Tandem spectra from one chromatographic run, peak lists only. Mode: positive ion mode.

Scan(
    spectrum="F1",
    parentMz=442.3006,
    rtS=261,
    mz=[86.096, 93.070, 121.100, 131.074, 132.067, 133.080, 143.105, 144.110, 160.080, 175.946, 187.129, 197.133, 206.149, 231.204, 235.119, 275.189, 319.208, 332.119, 349.290, 379.197, 416.170, 416.950, 423.182, 425.269, 426.266, 426.745, 442.301],
    height=[2, 2, 2, 2, 3, 5, 100, 7, 2, 2, 2, 2, 2, 2, 2, 5, 2, 2, 2, 2, 2, 3, 2, 22, 3, 2, 20]
)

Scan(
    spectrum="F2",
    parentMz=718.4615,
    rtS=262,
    mz=[89.060, 103.036, 109.097, 120.080, 131.068, 133.084, 155.101, 177.108, 199.131, 200.136, 208.028, 256.081, 291.052, 307.845, 328.165, 331.218, 359.134, 413.171, 471.006, 477.257, 493.210, 529.263, 541.263, 555.316, 603.329, 610.208, 612.726, 683.408, 684.425, 684.732, 702.370, 714.181, 714.893, 716.450, 716.675, 718.464],
    height=[6, 3, 3, 3, 4, 6, 4, 8, 100, 16, 3, 3, 3, 4, 3, 3, 3, 5, 3, 3, 3, 4, 5, 3, 3, 3, 4, 7, 4, 4, 3, 3, 3, 3, 5, 70]
)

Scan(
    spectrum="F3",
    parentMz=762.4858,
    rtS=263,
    mz=[87.044, 89.062, 119.083, 133.084, 146.089, 177.104, 190.174, 199.130, 200.133, 229.140, 236.017, 246.088, 261.186, 269.100, 356.214, 363.004, 378.992, 401.271, 418.436, 432.208, 437.203, 446.179, 469.113, 507.278, 576.705, 586.832, 587.252, 642.263, 703.163, 714.964, 715.221, 732.410, 733.449, 759.340, 760.103, 762.488],
    height=[7, 11, 7, 17, 9, 12, 10, 98, 23, 7, 8, 7, 7, 9, 7, 6, 9, 9, 9, 9, 8, 8, 10, 7, 7, 9, 7, 9, 7, 10, 11, 7, 8, 8, 10, 100]
)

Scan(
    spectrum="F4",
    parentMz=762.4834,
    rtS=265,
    mz=[87.041, 89.061, 92.055, 109.099, 125.062, 126.088, 134.089, 143.082, 163.963, 173.074, 177.016, 178.107, 193.120, 199.131, 199.796, 200.140, 230.146, 329.890, 331.202, 339.257, 391.190, 399.060, 407.078, 417.207, 433.165, 433.253, 467.244, 526.155, 567.311, 609.666, 709.445, 711.060, 738.976, 759.419, 760.389, 762.480],
    height=[7, 10, 6, 6, 5, 5, 11, 6, 5, 5, 5, 6, 5, 100, 7, 9, 5, 6, 7, 8, 5, 7, 5, 5, 7, 11, 9, 5, 5, 6, 6, 5, 7, 7, 6, 35]
)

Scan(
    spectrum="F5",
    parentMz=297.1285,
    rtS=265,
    mz=[85.062, 95.084, 109.096, 123.115, 151.109, 155.101, 160.023, 171.138, 175.113, 177.122, 183.120, 189.111, 200.100, 215.116, 225.152, 237.107, 267.097, 277.133, 277.250, 281.035, 295.144, 297.129],
    height=[8, 11, 6, 8, 8, 5, 7, 6, 5, 6, 10, 9, 7, 6, 7, 13, 5, 9, 14, 5, 8, 100]
)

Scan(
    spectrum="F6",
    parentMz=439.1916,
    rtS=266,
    mz=[89.058, 93.068, 109.099, 119.082, 131.079, 143.102, 151.111, 161.122, 162.087, 176.112, 177.108, 189.045, 199.132, 200.121, 208.001, 208.110, 266.159, 271.076, 279.136, 305.185, 319.147, 349.184, 378.152, 379.173, 380.173, 385.228, 386.243, 404.260, 407.181, 422.263, 423.250, 428.752, 436.727, 437.176, 437.242, 439.189],
    height=[5, 5, 5, 11, 6, 6, 5, 7, 6, 5, 6, 5, 13, 8, 12, 7, 6, 6, 7, 8, 9, 6, 7, 37, 6, 7, 6, 6, 6, 5, 6, 14, 6, 6, 11, 100]
)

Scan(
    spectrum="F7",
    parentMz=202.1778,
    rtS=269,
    mz=[174.183, 183.178, 184.170, 202.176],
    height=[49, 11, 13, 100]
)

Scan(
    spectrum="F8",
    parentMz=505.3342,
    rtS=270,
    mz=[80.054, 89.057, 114.062, 131.075, 133.087, 134.080, 141.067, 149.130, 152.058, 166.081, 175.144, 177.096, 184.176, 189.037, 189.128, 192.942, 199.134, 215.101, 216.063, 242.140, 267.177, 298.087, 341.205, 343.128, 349.172, 399.049, 407.250, 415.253, 427.158, 435.282, 437.230, 453.245, 454.360, 499.901, 502.764, 505.334],
    height=[2, 3, 2, 2, 3, 3, 2, 2, 3, 2, 2, 2, 2, 2, 2, 2, 2, 3, 2, 3, 2, 2, 3, 2, 2, 2, 2, 3, 2, 2, 2, 3, 3, 2, 2, 100]
)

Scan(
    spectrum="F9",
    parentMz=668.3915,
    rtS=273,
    mz=[83.047, 116.068, 123.114, 126.086, 144.111, 149.125, 166.082, 177.101, 183.139, 187.147, 197.019, 218.103, 223.062, 234.206, 243.153, 251.128, 281.104, 283.183, 296.989, 303.164, 342.191, 353.966, 366.655, 385.101, 395.204, 404.209, 435.128, 435.200, 444.502, 453.016, 467.215, 553.380, 605.235, 665.372, 666.354, 668.385],
    height=[7, 9, 9, 7, 7, 10, 10, 8, 10, 10, 8, 11, 10, 12, 18, 8, 7, 7, 8, 8, 10, 10, 8, 16, 9, 9, 11, 8, 9, 9, 7, 12, 8, 15, 13, 100]
)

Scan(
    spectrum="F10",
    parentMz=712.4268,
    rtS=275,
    mz=[87.043, 89.057, 115.074, 115.960, 175.172, 191.139, 195.139, 203.083, 281.132, 301.180, 305.213, 308.153, 323.086, 349.168, 350.083, 385.096, 393.104, 405.173, 411.346, 428.000, 459.009, 484.086, 495.264, 585.102, 586.153, 586.320, 597.005, 602.795, 614.666, 619.302, 619.402, 629.046, 644.209, 697.388, 709.309, 710.326],
    height=[48, 54, 54, 54, 67, 65, 60, 50, 56, 62, 67, 83, 46, 62, 48, 50, 46, 60, 50, 52, 75, 62, 46, 46, 56, 46, 52, 56, 52, 50, 50, 50, 62, 56, 100, 96]
)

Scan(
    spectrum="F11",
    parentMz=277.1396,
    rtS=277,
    mz=[81.893, 110.102, 139.106, 151.094, 192.144, 200.029, 208.047, 220.851, 231.935, 277.138],
    height=[5, 12, 8, 7, 7, 6, 8, 7, 9, 100]
)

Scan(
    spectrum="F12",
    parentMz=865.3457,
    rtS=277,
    mz=[89.056, 171.134, 181.019, 194.048, 197.153, 211.116, 238.936, 245.118, 251.078, 255.102, 267.208, 303.165, 385.089, 405.129, 427.203, 429.110, 430.147, 449.218, 473.143, 474.158, 498.116, 503.318, 517.167, 546.946, 571.207, 579.168, 616.273, 669.193, 681.317, 737.528, 750.431, 809.316, 844.483, 862.430, 863.072, 865.346],
    height=[5, 7, 5, 6, 4, 8, 6, 5, 5, 5, 4, 5, 9, 5, 5, 10, 6, 6, 5, 6, 5, 7, 5, 5, 7, 4, 4, 4, 6, 6, 7, 8, 5, 6, 5, 100]
)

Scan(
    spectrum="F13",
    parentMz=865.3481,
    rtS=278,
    mz=[133.086, 142.935, 151.079, 155.097, 197.132, 213.157, 237.077, 253.146, 319.145, 326.070, 363.104, 386.106, 447.252, 464.709, 469.266, 474.158, 482.274, 546.779, 558.652, 568.344, 573.988, 589.596, 600.286, 619.965, 642.285, 684.158, 686.847, 720.290, 725.509, 733.206, 834.083, 847.193, 861.384, 861.446, 862.338, 865.349],
    height=[6, 6, 7, 8, 6, 7, 9, 8, 6, 6, 8, 6, 6, 10, 8, 6, 8, 7, 8, 6, 7, 7, 7, 6, 7, 9, 8, 7, 8, 9, 8, 6, 6, 7, 9, 100]
)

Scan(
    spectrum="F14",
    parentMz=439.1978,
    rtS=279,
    mz=[111.080, 119.083, 128.068, 130.075, 135.117, 142.934, 143.104, 161.001, 163.113, 169.064, 175.104, 176.139, 177.120, 183.086, 205.101, 239.109, 256.219, 263.169, 271.130, 271.152, 271.901, 283.198, 297.100, 302.219, 359.224, 370.691, 379.171, 380.203, 381.122, 381.198, 383.164, 414.136, 422.246, 423.278, 437.230, 439.192],
    height=[7, 7, 9, 7, 7, 7, 7, 7, 5, 7, 6, 10, 6, 6, 7, 7, 5, 7, 6, 8, 7, 8, 5, 7, 6, 8, 20, 7, 6, 6, 7, 10, 7, 8, 11, 100]
)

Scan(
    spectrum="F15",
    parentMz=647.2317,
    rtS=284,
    mz=[89.059, 90.057, 97.028, 115.037, 129.053, 133.049, 133.082, 147.062, 150.047, 161.126, 215.072, 221.151, 227.103, 235.802, 257.172, 279.101, 303.189, 313.072, 369.129, 370.133, 391.194, 405.132, 415.003, 485.678, 499.002, 511.699, 540.020, 610.402, 627.393, 631.339, 634.260, 644.009, 644.302, 644.415, 644.816, 645.013],
    height=[11, 5, 17, 9, 8, 19, 17, 6, 5, 5, 8, 9, 5, 6, 8, 6, 5, 20, 100, 16, 6, 5, 7, 6, 5, 5, 5, 5, 5, 5, 5, 9, 5, 11, 7, 6]
)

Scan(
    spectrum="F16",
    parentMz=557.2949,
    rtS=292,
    mz=[90.063, 117.089, 118.075, 143.105, 146.099, 168.107, 175.130, 181.081, 210.107, 217.117, 221.135, 241.116, 241.182, 242.299, 252.156, 255.298, 261.130, 263.152, 271.941, 271.974, 286.010, 306.199, 331.021, 351.704, 360.739, 361.940, 437.231, 457.273, 475.361, 507.142, 513.176, 521.609, 541.386, 549.271, 555.296, 557.292],
    height=[4, 6, 4, 5, 8, 5, 4, 4, 4, 4, 8, 5, 7, 6, 4, 6, 4, 4, 3, 4, 3, 3, 4, 5, 4, 4, 4, 3, 3, 4, 5, 6, 6, 4, 6, 100]
)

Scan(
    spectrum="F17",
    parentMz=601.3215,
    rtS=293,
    mz=[80.948, 89.056, 133.087, 143.082, 162.130, 180.089, 199.174, 206.137, 225.187, 248.980, 271.166, 275.106, 275.132, 293.079, 325.184, 367.203, 376.009, 383.244, 389.220, 390.229, 393.210, 405.177, 429.265, 432.267, 464.982, 485.324, 498.799, 536.253, 543.291, 566.336, 574.616, 584.370, 597.824, 598.074, 599.267, 601.319],
    height=[5, 12, 16, 7, 7, 8, 5, 5, 10, 6, 7, 5, 5, 6, 11, 6, 6, 7, 8, 7, 5, 7, 5, 7, 6, 7, 6, 11, 6, 13, 6, 5, 8, 7, 42, 100]
)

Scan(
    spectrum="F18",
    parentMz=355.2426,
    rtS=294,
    mz=[107.082, 109.101, 110.065, 117.073, 145.016, 159.004, 193.182, 205.020, 222.081, 243.042, 246.983, 247.833, 249.104, 255.138, 278.114, 284.099, 295.123, 299.154, 299.180, 308.901, 323.111, 337.195, 339.237, 346.036, 348.186, 353.258, 355.244],
    height=[3, 5, 3, 4, 4, 3, 3, 7, 4, 4, 4, 4, 5, 3, 6, 4, 3, 3, 10, 5, 4, 7, 4, 6, 5, 5, 100]
)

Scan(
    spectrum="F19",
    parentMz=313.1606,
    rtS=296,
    mz=[101.057, 109.100, 130.068, 149.057, 151.107, 166.069, 171.120, 185.026, 195.099, 226.116, 244.917, 246.082, 271.048, 272.043, 277.215, 281.085, 296.239, 303.183, 311.188, 313.160],
    height=[8, 12, 6, 10, 13, 7, 7, 5, 8, 5, 7, 6, 9, 5, 5, 7, 8, 7, 11, 100]
)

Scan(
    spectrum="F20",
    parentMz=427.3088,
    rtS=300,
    mz=[171.136, 172.139, 409.278, 410.282, 427.303],
    height=[100, 11, 14, 5, 2]
)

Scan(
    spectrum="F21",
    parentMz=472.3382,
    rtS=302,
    mz=[89.058, 133.083, 171.136, 172.140, 453.305, 454.308, 470.330],
    height=[3, 3, 100, 11, 16, 4, 11]
)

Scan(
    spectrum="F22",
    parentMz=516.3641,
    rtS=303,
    mz=[89.058, 133.084, 171.136, 172.139, 177.110, 497.331, 498.333, 514.358],
    height=[4, 4, 100, 10, 2, 18, 4, 23]
)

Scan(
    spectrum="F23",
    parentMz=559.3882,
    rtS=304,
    mz=[89.058, 133.084, 171.136, 172.139, 177.109, 303.216, 541.358, 542.362, 559.388],
    height=[4, 6, 100, 12, 3, 2, 26, 8, 17]
)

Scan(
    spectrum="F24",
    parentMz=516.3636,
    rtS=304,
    mz=[89.058, 133.084, 171.136, 172.139, 177.110, 303.215, 497.330, 498.335, 514.358],
    height=[4, 5, 100, 11, 2, 2, 23, 5, 27]
)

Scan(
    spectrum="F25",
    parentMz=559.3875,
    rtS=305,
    mz=[89.058, 133.083, 171.136, 172.139, 177.110, 541.358, 542.362, 559.389],
    height=[5, 5, 100, 10, 3, 23, 6, 14]
)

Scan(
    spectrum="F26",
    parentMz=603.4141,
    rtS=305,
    mz=[89.058, 133.083, 171.136, 172.139, 177.110, 463.252, 585.385, 586.386, 603.415],
    height=[7, 6, 100, 11, 3, 2, 14, 6, 16]
)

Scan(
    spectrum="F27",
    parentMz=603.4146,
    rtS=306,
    mz=[89.058, 133.084, 171.136, 172.140, 177.110, 585.385, 586.389, 587.389, 603.414],
    height=[6, 7, 100, 10, 3, 24, 9, 2, 24]
)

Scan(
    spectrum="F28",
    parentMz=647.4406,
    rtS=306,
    mz=[89.058, 133.084, 171.136, 172.139, 177.110, 629.410, 630.413, 647.441],
    height=[6, 5, 100, 10, 2, 11, 4, 19]
)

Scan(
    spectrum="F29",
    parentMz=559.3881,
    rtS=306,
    mz=[89.058, 133.084, 171.136, 172.139, 177.109, 541.358, 542.362, 559.388],
    height=[7, 6, 100, 11, 2, 21, 6, 11]
)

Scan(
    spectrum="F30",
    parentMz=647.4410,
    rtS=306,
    mz=[89.058, 133.084, 171.136, 172.140, 177.110, 629.412, 630.413, 647.441],
    height=[6, 7, 100, 11, 3, 19, 6, 29]
)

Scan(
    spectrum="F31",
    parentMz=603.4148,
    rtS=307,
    mz=[89.059, 133.083, 171.136, 172.140, 177.111, 585.384, 586.387, 603.412],
    height=[5, 5, 100, 12, 2, 18, 6, 16]
)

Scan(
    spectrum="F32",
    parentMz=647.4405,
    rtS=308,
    mz=[89.057, 133.085, 171.136, 172.139, 177.109, 303.213, 629.407, 630.412, 647.439],
    height=[5, 8, 100, 12, 3, 2, 9, 4, 16]
)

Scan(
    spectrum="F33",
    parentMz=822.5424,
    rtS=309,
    mz=[89.057, 127.110, 133.084, 134.086, 171.136, 172.140, 173.140, 177.115, 805.515, 822.540],
    height=[9, 2, 9, 2, 100, 10, 2, 3, 7, 80]
)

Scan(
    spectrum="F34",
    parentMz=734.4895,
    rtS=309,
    mz=[89.057, 133.085, 171.136, 172.139, 177.109, 717.464, 718.459, 731.452, 734.492],
    height=[8, 12, 100, 15, 5, 5, 3, 2, 60]
)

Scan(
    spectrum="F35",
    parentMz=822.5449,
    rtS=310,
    mz=[89.058, 133.083, 171.136, 172.139, 173.140, 215.160, 221.132, 323.262, 451.198, 805.515, 806.523, 822.541],
    height=[6, 8, 96, 12, 3, 2, 2, 3, 2, 11, 4, 100]
)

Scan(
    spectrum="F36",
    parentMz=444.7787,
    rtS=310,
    mz=[89.061, 102.064, 117.089, 127.112, 133.084, 134.084, 171.137, 172.138, 177.106, 221.135, 227.104, 251.155, 259.203, 346.182, 373.218, 377.657, 417.938, 425.281, 429.099, 431.123, 436.275, 437.215, 440.181, 443.218],
    height=[7, 2, 2, 15, 11, 3, 100, 11, 3, 2, 2, 3, 2, 2, 4, 2, 2, 2, 3, 2, 4, 3, 4, 2]
)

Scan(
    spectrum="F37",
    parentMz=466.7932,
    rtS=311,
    mz=[107.074, 107.084, 112.988, 127.109, 133.084, 144.076, 145.034, 161.128, 165.122, 171.136, 172.141, 174.064, 177.100, 188.100, 201.163, 210.117, 221.135, 222.974, 237.151, 253.206, 254.144, 295.169, 317.191, 347.175, 355.128, 371.227, 391.152, 407.202, 409.151, 409.225, 455.791, 458.774, 466.791],
    height=[3, 4, 3, 8, 16, 6, 3, 4, 4, 100, 7, 3, 5, 5, 3, 5, 4, 3, 4, 5, 4, 4, 3, 5, 5, 4, 5, 8, 3, 5, 3, 3, 5]
)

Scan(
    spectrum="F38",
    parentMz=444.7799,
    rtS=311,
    mz=[89.057, 97.060, 127.109, 133.084, 133.099, 147.112, 148.113, 155.100, 163.139, 166.095, 171.135, 172.136, 177.112, 203.142, 213.130, 214.116, 215.162, 229.144, 237.082, 255.069, 263.158, 265.167, 297.025, 326.206, 337.230, 343.186, 365.140, 371.206, 373.210, 397.243, 427.290, 428.290, 436.184, 436.265, 442.337, 443.270],
    height=[12, 7, 22, 15, 16, 5, 5, 13, 5, 8, 100, 12, 32, 4, 6, 7, 5, 7, 5, 7, 5, 7, 5, 4, 6, 5, 5, 5, 6, 5, 9, 6, 7, 6, 5, 8]
)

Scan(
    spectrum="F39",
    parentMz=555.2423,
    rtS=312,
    mz=[123.116, 131.083, 145.097, 146.101, 171.136, 173.129, 175.134, 177.111, 231.169, 233.162, 234.154, 239.236, 295.678, 315.160, 373.198, 375.182, 381.036, 397.260, 433.216, 435.195, 493.242, 494.244, 495.216, 495.254, 496.222, 497.217, 503.328, 504.223, 542.377, 548.315, 552.244, 552.874, 552.993, 553.261, 553.334, 555.245],
    height=[2, 7, 2, 4, 16, 14, 2, 2, 4, 2, 2, 2, 2, 2, 2, 2, 2, 2, 7, 3, 11, 3, 7, 3, 5, 3, 2, 2, 2, 2, 2, 2, 2, 59, 2, 100]
)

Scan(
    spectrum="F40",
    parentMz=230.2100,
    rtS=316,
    mz=[109.108, 120.054, 147.055, 148.091, 189.113, 200.128, 202.218, 204.960, 212.201, 213.181, 224.079, 230.209],
    height=[9, 5, 8, 6, 5, 4, 40, 7, 8, 6, 4, 100]
)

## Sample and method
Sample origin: Homo sapiens
Acquired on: maXis impact HD
Sample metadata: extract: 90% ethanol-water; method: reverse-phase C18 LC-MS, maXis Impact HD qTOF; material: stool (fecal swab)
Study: American Gut Phase 1 - Metabolomics
Repository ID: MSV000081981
